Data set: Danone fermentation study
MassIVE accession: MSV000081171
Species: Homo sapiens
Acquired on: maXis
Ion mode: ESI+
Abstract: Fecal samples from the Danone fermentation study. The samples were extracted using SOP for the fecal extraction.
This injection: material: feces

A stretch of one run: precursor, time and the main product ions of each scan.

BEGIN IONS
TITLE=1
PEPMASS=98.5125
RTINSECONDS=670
74.9510 3
77.9991 16
80.9734 13
82.9978 4
86.0073 4
87.0042 99
87.0282 4
88.0044 3
92.9503 3
95.0096 8
95.9880 4
96.0092 100
97.0099 14
END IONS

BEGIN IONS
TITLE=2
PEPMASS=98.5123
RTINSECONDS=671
77.9994 3
86.0062 4
87.0047 100
90.9484 6
91.9478 2
95.0114 7
96.0094 87
97.0086 6
END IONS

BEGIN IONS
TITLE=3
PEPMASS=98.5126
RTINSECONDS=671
74.9520 9
77.9982 9
86.0055 3
87.0040 100
88.0037 4
88.0236 4
88.9497 3
90.9496 10
95.0147 4
96.0094 83
96.9874 3
97.0089 21
END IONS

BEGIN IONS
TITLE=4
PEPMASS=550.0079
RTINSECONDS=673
74.9342 11
98.9791 7
115.9605 28
133.9688 20
229.9253 13
248.9063 5
314.8889 5
321.9350 7
329.9872 10
332.7678 6
339.9378 6
412.7578 8
443.9855 6
479.2702 5
488.4146 7
497.0652 6
525.9938 11
526.9980 100
527.4935 27
527.9891 14
536.9968 12
538.5076 7
END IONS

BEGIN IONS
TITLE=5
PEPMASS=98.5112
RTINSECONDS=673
78.0015 2
86.0081 3
87.0044 100
88.0038 6
88.9994 4
96.0086 73
97.0096 8
END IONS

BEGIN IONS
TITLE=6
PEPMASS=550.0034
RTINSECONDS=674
115.9593 18
117.9618 8
133.9710 37
184.9451 7
227.9303 6
246.9246 4
247.9332 4
289.9474 4
332.2605 5
341.9345 7
428.7041 5
470.9850 8
491.7367 5
509.9788 5
526.9935 100
527.4959 37
528.0004 13
528.4932 4
528.9819 8
537.5092 5
538.4928 5
538.9852 5
END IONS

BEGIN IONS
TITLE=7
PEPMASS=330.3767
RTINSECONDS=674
77.0373 5
107.0871 5
149.0614 100
174.8985 4
200.8751 6
226.8951 12
237.8749 5
246.8704 5
250.8800 11
251.2018 5
264.8770 5
266.8683 5
268.8944 16
282.8839 7
286.9023 5
292.8533 5
292.8903 5
299.8987 5
300.8919 5
304.7994 8
306.3580 6
319.3969 5
END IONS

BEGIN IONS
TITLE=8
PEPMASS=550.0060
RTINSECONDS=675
74.9299 7
113.9635 8
115.9594 10
133.9722 11
184.9332 8
212.9121 6
216.0727 6
247.9312 8
250.8804 7
320.9241 9
466.7744 8
496.7556 6
500.9617 8
502.8300 6
525.9938 6
526.9951 100
527.0482 7
527.4907 21
528.0015 10
537.0008 7
538.4998 9
538.9974 7
END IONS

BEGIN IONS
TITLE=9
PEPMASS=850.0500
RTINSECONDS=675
105.0327 4
238.9690 5
248.9270 5
329.9670 4
356.9315 5
451.9668 5
471.9618 4
484.7594 4
537.2102 5
543.9578 7
563.9647 7
568.6870 4
572.1093 6
649.5504 5
675.9843 14
763.3238 6
772.8086 7
807.9140 9
808.0042 100
808.9995 19
810.0139 5
850.0509 14
END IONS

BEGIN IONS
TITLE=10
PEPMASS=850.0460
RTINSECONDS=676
149.0554 4
248.9173 8
283.0117 4
319.9322 7
438.6805 4
543.9572 6
563.9623 5
595.8010 4
608.9293 4
615.6251 4
625.4109 5
645.6629 5
655.9526 4
675.9864 8
690.5873 5
694.0181 4
695.9870 5
710.0263 4
760.2966 6
808.0067 100
808.9992 16
850.0460 20
END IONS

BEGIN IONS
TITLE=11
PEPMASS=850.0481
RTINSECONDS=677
140.0582 3
188.9922 4
329.9783 4
340.9269 4
523.9603 4
527.6778 4
538.7096 4
570.7006 4
609.5135 4
650.9094 5
655.0746 5
655.9727 5
675.9722 4
722.8806 4
747.4344 4
752.5444 3
755.2254 4
795.8263 3
807.8968 5
808.0020 100
809.0040 13
850.0562 17
END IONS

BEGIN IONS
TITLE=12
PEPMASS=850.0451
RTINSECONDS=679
149.0623 8
267.9926 9
299.9217 6
319.9373 8
364.9455 4
391.9299 7
451.9395 4
497.6784 5
523.9549 4
545.0751 4
631.8837 4
655.9627 6
675.9793 9
676.9889 5
695.9880 4
702.8499 4
709.0983 5
768.0124 5
783.1016 4
808.0031 100
808.9940 21
850.0458 35
END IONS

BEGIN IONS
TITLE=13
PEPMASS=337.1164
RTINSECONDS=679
98.9838 42
99.0824 10
221.9173 13
226.1222 12
232.8324 11
232.8748 21
242.8671 22
250.8790 21
267.8852 16
268.8942 12
270.8991 12
285.0711 11
288.8739 16
294.8239 13
302.8879 19
305.9043 14
310.2204 10
312.8348 47
314.8408 10
329.8427 18
330.8464 100
332.8780 17
END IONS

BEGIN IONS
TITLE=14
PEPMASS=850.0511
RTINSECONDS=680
193.0277 4
248.9271 3
297.2429 3
304.9185 4
391.9299 7
451.9596 10
554.5607 3
563.8099 3
563.9663 8
621.7009 3
638.7146 3
655.9274 3
655.9731 5
675.9749 10
678.9778 4
679.9414 3
691.9963 4
807.8847 3
807.9964 100
808.9979 18
809.1843 3
850.0452 24
END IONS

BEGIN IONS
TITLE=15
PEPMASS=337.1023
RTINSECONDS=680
98.9850 7
232.8763 2
250.8786 3
278.8603 1
279.8926 2
285.8896 2
288.8514 2
291.1774 1
298.8885 2
302.8985 1
304.8663 2
305.8857 1
306.8445 1
312.8355 5
312.8832 1
314.8658 1
322.8226 2
329.8333 1
330.8472 14
332.8415 3
332.8789 2
337.1043 100
END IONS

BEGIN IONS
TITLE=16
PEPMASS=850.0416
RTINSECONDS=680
149.0606 5
244.9298 4
245.9357 7
246.9244 5
255.9267 5
499.7817 6
543.9830 5
585.6342 6
651.7527 4
655.9727 5
669.2137 6
675.3975 5
675.9869 19
686.6344 5
694.0028 8
795.2227 5
807.9151 8
807.9979 100
808.1603 5
809.0019 16
822.2094 5
850.0413 28
END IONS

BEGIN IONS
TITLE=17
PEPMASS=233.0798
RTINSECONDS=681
105.0354 28
130.9874 6
131.9825 7
155.9789 14
161.0126 9
167.9758 11
169.0763 11
170.9135 19
182.9442 6
188.9212 15
190.9630 17
193.9318 24
208.0679 15
208.9341 10
209.0576 7
209.9460 6
211.9428 14
220.9251 8
227.9575 7
230.0297 8
230.9095 8
233.0781 100
END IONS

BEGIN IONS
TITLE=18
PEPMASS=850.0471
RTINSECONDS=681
175.9842 3
206.9937 3
236.9562 7
245.9366 4
292.9131 4
309.9919 4
451.9430 4
471.9603 4
545.0154 4
563.9725 7
573.1063 4
675.9916 6
747.0037 4
754.7213 4
761.8606 4
798.3636 5
808.0005 100
808.7393 3
809.0059 23
810.6369 3
846.8921 6
850.0529 22
END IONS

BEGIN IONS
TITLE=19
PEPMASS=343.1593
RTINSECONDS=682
105.0329 21
106.0389 12
149.0609 6
163.0753 100
164.0800 13
165.8768 5
212.8778 6
242.8930 4
269.8199 5
270.8806 5
283.0281 5
286.8769 6
289.8781 5
295.8804 5
296.8116 5
296.8754 6
297.3484 5
297.8599 5
309.8941 4
320.3801 5
330.2114 5
330.7671 4
END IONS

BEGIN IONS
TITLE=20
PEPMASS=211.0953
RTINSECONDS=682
95.0500 5
105.0347 31
141.0573 4
149.0598 100
150.0622 7
153.0910 7
167.9371 5
169.9089 6
170.9120 16
178.0482 4
180.9131 5
182.9333 5
186.9295 5
186.9639 4
188.9243 20
193.1522 4
193.9214 4
200.9374 6
206.9321 5
211.0943 7
END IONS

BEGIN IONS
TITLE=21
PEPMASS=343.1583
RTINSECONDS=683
105.0333 39
128.1142 4
163.0762 100
164.0794 18
165.0832 5
201.0233 7
203.0211 6
226.2839 4
270.8201 4
270.9265 5
277.8640 4
300.8885 8
303.1808 5
308.2544 5
312.8971 8
317.9096 7
318.8838 6
327.2148 6
331.8562 7
336.8476 7
338.8455 8
340.8729 5
END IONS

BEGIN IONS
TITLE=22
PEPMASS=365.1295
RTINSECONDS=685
129.9634 30
134.9760 24
251.0466 28
251.8913 33
267.8406 30
287.8487 25
288.8866 30
295.8805 33
296.3228 38
300.8880 100
314.7967 34
316.9051 34
322.3031 29
323.0065 30
323.9202 38
328.0038 29
331.3634 31
334.3640 25
334.8414 45
337.2083 24
337.8705 28
338.8374 29
END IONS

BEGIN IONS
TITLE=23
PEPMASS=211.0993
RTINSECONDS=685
102.9478 3
105.0340 46
106.0354 3
110.0599 4
124.0489 4
149.0600 100
150.0654 16
162.0057 3
168.9149 3
169.9032 4
175.9129 3
178.0833 6
181.9471 4
186.9227 4
188.9250 4
191.9328 3
193.9265 9
195.9230 3
200.9155 3
205.9329 3
206.9415 7
211.1032 3
END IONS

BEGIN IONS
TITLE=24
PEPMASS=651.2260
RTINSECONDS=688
105.0320 14
129.0233 8
250.8833 5
312.8350 8
333.1384 5
337.1045 100
338.1070 16
339.1229 10
340.1075 14
382.2063 4
426.8295 5
450.1881 6
509.3917 5
540.8008 7
562.7561 7
563.3553 5
576.6741 4
587.7047 6
610.8899 6
614.6575 4
615.7244 4
624.7239 5
END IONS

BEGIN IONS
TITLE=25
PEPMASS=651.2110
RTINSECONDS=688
149.0572 14
163.0740 12
193.1054 7
269.0017 8
305.8473 6
337.1039 100
338.1055 24
384.8199 7
483.7841 13
495.0168 5
518.2775 5
519.6813 7
533.7404 6
555.8363 5
556.4327 12
559.7524 7
561.7697 6
563.9649 6
572.7381 6
625.7028 5
632.7117 9
649.3995 8
END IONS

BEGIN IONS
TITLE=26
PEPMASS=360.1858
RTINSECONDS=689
105.0338 9
106.0366 3
163.0757 100
164.0790 6
221.1224 3
229.8698 3
234.9168 3
245.8806 3
249.8734 7
267.8836 12
285.8947 8
291.8529 4
296.7290 4
297.8336 3
305.8305 3
312.3129 3
313.8036 3
314.8731 8
316.3705 3
330.3497 3
332.8746 11
346.9119 3
END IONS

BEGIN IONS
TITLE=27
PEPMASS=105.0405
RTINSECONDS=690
78.0439 30
78.9998 29
95.0483 100
96.0555 41
END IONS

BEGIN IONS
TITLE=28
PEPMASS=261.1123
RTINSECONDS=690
154.9454 52
161.9416 48
162.9673 58
186.9967 54
188.9251 50
193.0109 36
193.9257 44
197.1070 36
207.1508 50
221.8950 32
231.2523 44
238.9065 34
238.9270 100
END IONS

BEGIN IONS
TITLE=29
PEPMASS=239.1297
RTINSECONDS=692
91.0543 9
99.0422 9
105.0259 8
117.0931 30
118.9174 10
160.9392 11
163.0758 100
164.0783 22
170.9171 8
178.9463 7
188.9246 24
192.9162 7
195.9010 7
204.0457 9
205.9260 12
206.9375 8
211.9402 35
215.9208 9
216.9312 8
229.9516 16
234.9293 12
234.9761 7
END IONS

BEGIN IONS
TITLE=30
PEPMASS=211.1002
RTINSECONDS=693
87.0431 2
105.0336 32
106.0381 3
109.0664 2
131.9730 2
143.9980 2
149.0597 100
150.0623 6
186.9717 5
188.9286 6
193.9331 9
196.1120 5
204.9424 3
204.9731 5
END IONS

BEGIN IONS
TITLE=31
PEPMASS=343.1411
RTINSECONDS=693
90.9500 3
105.0325 50
163.0403 7
163.0746 100
164.0798 24
165.0819 3
219.8512 3
229.1065 4
240.8741 3
263.8885 3
280.8847 3
281.3362 4
283.0208 2
283.8964 3
288.8659 5
295.8566 3
296.8923 2
300.8873 3
325.2100 3
335.8572 2
336.8644 4
341.2603 3
END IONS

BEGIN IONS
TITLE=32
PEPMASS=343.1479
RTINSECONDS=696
95.0394 5
105.0333 28
106.0461 2
109.1018 3
149.0557 2
155.9757 3
163.0407 5
163.0748 100
163.2136 3
164.0755 15
165.0816 3
181.9811 3
197.0159 3
238.9333 3
267.1989 3
268.8925 3
272.8389 3
289.8760 4
311.8329 3
322.0290 4
322.8211 3
328.8843 3
END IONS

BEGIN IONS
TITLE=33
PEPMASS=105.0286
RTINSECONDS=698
80.9907 39
95.0495 100
END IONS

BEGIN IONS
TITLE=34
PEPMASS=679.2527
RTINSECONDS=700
164.0780 6
165.0805 6
233.0700 8
262.8773 6
337.1042 60
338.1118 34
355.2156 6
365.0043 6
365.0948 9
365.1378 100
366.1429 11
456.4893 5
513.4655 6
534.2023 8
534.8577 5
554.7823 9
601.6224 7
628.9714 6
650.8839 7
652.5411 6
652.8962 9
661.2899 6
END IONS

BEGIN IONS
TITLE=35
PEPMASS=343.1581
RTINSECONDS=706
105.0329 25
106.0340 3
163.0760 100
164.0794 14
177.0206 2
222.0004 2
283.2802 2
284.8817 2
292.8710 2
298.3741 2
314.3838 3
318.8755 2
323.0583 2
323.8754 2
340.4071 2
341.0581 3
341.6558 3
END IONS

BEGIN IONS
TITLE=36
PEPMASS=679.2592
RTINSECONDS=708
105.0387 7
122.1338 9
145.0484 4
149.0571 5
215.0622 6
336.9417 7
337.1015 33
345.1577 5
365.1379 100
366.1417 23
479.0840 7
488.7745 5
509.7473 8
530.1751 6
562.7064 5
587.6920 9
590.7958 5
592.7496 5
598.4207 7
630.3718 8
639.0493 4
639.8481 5
END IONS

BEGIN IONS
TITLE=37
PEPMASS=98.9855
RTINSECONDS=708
80.9717 6
87.0039 24
96.0102 85
97.0095 15
98.9845 100
END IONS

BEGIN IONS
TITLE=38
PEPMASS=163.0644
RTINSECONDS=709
105.0317 100
119.0839 8
130.9459 9
139.9850 17
140.0618 17
150.9826 17
151.0394 8
158.9982 9
END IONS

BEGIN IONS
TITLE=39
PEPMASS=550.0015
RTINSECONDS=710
115.9611 14
133.9697 8
277.9095 9
283.9178 9
287.8703 8
295.6781 10
337.1068 100
338.1035 12
339.1194 8
355.8312 7
408.8547 9
434.8325 12
470.8662 8
470.9879 8
518.1876 8
518.8615 8
525.8900 8
526.9935 42
527.4654 8
536.9832 11
538.5220 8
546.6467 7
END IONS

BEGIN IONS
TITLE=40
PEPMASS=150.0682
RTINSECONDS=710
77.0435 7
105.0343 100
106.0350 25
122.0137 7
126.0230 7
132.0016 7
140.9528 17
140.9936 8
144.9554 6
END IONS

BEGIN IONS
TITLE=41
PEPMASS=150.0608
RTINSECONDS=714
95.0502 19
105.0341 100
106.0383 11
122.0191 7
132.0040 11
144.9813 12
146.0277 9
150.0618 83
END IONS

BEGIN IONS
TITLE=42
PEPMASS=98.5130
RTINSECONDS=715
77.9586 19
87.0051 100
88.0047 16
90.9439 15
96.0082 81
END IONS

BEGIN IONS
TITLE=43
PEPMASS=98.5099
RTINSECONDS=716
80.9736 17
87.0053 76
96.0102 100
END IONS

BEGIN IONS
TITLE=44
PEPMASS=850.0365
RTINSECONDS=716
207.0518 5
232.9696 5
235.0062 5
251.9361 5
411.9459 5
434.9525 8
563.9712 6
598.5880 5
620.5903 5
655.9380 8
655.9918 9
663.6169 5
685.9139 5
709.4110 6
746.1542 5
765.6749 5
790.7711 6
793.2298 6
808.0003 100
808.9987 11
809.0345 17
850.0439 23
END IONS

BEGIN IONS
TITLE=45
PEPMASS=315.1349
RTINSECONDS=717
105.0337 10
149.0598 100
150.0618 12
END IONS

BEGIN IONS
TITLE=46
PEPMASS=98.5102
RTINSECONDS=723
77.9918 13
84.9444 11
86.9812 19
87.0045 98
96.0093 100
END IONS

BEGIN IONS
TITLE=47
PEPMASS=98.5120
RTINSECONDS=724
77.9999 37
80.9735 22
82.0651 20
87.0056 100
96.0107 86
END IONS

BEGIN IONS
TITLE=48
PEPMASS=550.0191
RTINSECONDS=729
74.9314 9
95.0073 6
115.9585 16
131.9761 6
133.9690 14
197.0067 8
213.9052 6
233.0832 26
234.0805 6
337.1065 100
338.1099 36
340.9260 6
358.8293 6
474.8627 6
487.7543 7
493.4703 7
497.2702 6
526.9847 64
527.4861 9
528.2347 6
537.0065 9
545.9470 9
END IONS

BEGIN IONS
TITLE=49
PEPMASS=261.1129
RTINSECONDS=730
172.9491 97
178.9992 87
211.9346 73
218.9365 77
235.9458 100
240.9073 80
254.8817 57
256.9413 77
END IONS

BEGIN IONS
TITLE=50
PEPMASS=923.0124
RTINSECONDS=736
175.9875 4
245.9384 9
247.9335 16
248.9182 4
250.9105 6
256.9662 4
299.9285 4
319.9342 7
321.9293 16
341.9349 4
433.9418 10
451.9522 5
453.9473 6
545.9612 7
563.9675 4
565.9616 18
657.9692 5
677.9775 33
678.9732 10
789.9905 51
790.9966 10
923.0121 100
END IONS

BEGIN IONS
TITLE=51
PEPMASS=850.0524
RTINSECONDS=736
246.9241 7
319.9309 5
349.3271 6
350.0479 6
389.2521 6
409.9563 6
432.9543 5
461.8089 7
499.9262 5
551.9843 6
560.4504 5
561.7865 6
598.6025 6
640.3503 7
655.9756 9
675.9766 11
690.6996 6
749.1766 6
807.9120 12
807.9998 100
808.9919 17
810.0190 5
END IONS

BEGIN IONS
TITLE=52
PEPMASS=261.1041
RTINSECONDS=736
97.9886 50
105.0373 79
106.0299 68
169.0180 100
182.9244 82
183.1737 56
186.9373 68
194.0077 85
198.9859 85
206.8850 82
207.1315 59
220.9182 50
233.0583 65
END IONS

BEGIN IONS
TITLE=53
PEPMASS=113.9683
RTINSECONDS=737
90.9477 100
92.9468 5
97.0633 4
100.9276 5
100.9443 8
108.9575 18
END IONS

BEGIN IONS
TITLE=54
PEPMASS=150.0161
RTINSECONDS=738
105.0317 100
106.0364 42
126.9226 11
126.9684 12
131.9248 8
132.0027 8
132.1027 14
140.9529 13
150.0155 12
END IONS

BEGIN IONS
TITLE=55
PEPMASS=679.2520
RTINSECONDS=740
253.0150 7
285.0306 6
288.8314 4
332.2841 7
335.1051 4
337.1036 55
338.1125 15
361.7497 6
365.1356 100
366.1416 20
368.1395 4
386.8108 4
399.2606 5
456.7545 5
500.5741 5
518.7227 6
552.4780 5
577.8385 6
579.3522 4
622.7008 7
635.9456 5
638.9482 7
END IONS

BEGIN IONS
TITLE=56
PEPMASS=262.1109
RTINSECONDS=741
105.0292 100
107.0921 59
111.0819 39
113.9640 56
136.9114 80
137.0446 43
155.1060 65
186.9372 37
195.9670 43
209.0613 56
211.9403 41
227.1275 39
238.9220 39
245.2301 44
259.8215 61
END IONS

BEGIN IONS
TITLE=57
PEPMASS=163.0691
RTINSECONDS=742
102.9676 5
104.9981 9
105.0325 100
108.9598 5
111.9669 6
117.9771 6
131.0458 6
136.9527 8
137.0515 8
145.0134 6
151.0653 13
END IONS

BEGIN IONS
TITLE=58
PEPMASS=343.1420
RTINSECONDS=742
105.0323 49
106.0355 4
149.0580 5
149.1216 3
150.0621 3
155.1123 3
163.0752 100
164.0816 17
165.0811 5
188.9193 3
190.9668 3
194.9621 3
281.9001 2
283.0285 4
298.0178 2
303.9503 2
326.3805 3
341.2621 5
END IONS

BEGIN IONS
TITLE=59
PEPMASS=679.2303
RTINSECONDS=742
111.1196 5
169.0510 4
204.0909 4
212.9843 5
269.0451 6
337.1082 47
338.1093 13
339.1078 6
361.2399 5
363.1281 6
365.1345 100
366.0993 9
366.1431 28
367.1446 9
488.7378 4
536.8076 4
557.7439 5
598.6346 5
606.7272 4
638.1635 7
646.1760 7
667.3482 5
END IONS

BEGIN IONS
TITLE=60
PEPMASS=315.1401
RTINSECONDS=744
105.0328 11
149.0245 3
149.0596 100
150.0632 11
248.9119 2
END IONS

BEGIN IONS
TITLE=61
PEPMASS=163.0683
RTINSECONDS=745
79.0550 20
105.0332 100
106.0349 22
118.9425 30
121.8717 46
139.9802 46
145.0206 27
END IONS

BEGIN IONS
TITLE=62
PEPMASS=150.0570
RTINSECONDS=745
96.0452 8
105.0333 100
106.0362 9
126.9770 17
131.9307 7
133.0874 12
END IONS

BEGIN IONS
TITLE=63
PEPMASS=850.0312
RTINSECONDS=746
171.8032 7
175.9859 5
198.9646 8
244.9272 10
245.9365 10
282.1053 6
358.1695 5
415.0206 6
451.9595 14
486.7072 6
563.9744 5
617.4008 7
675.9841 9
693.9982 11
712.3067 6
714.6431 6
741.2412 7
807.8907 10
808.0007 100
808.6475 8
808.9996 40
848.0905 7
END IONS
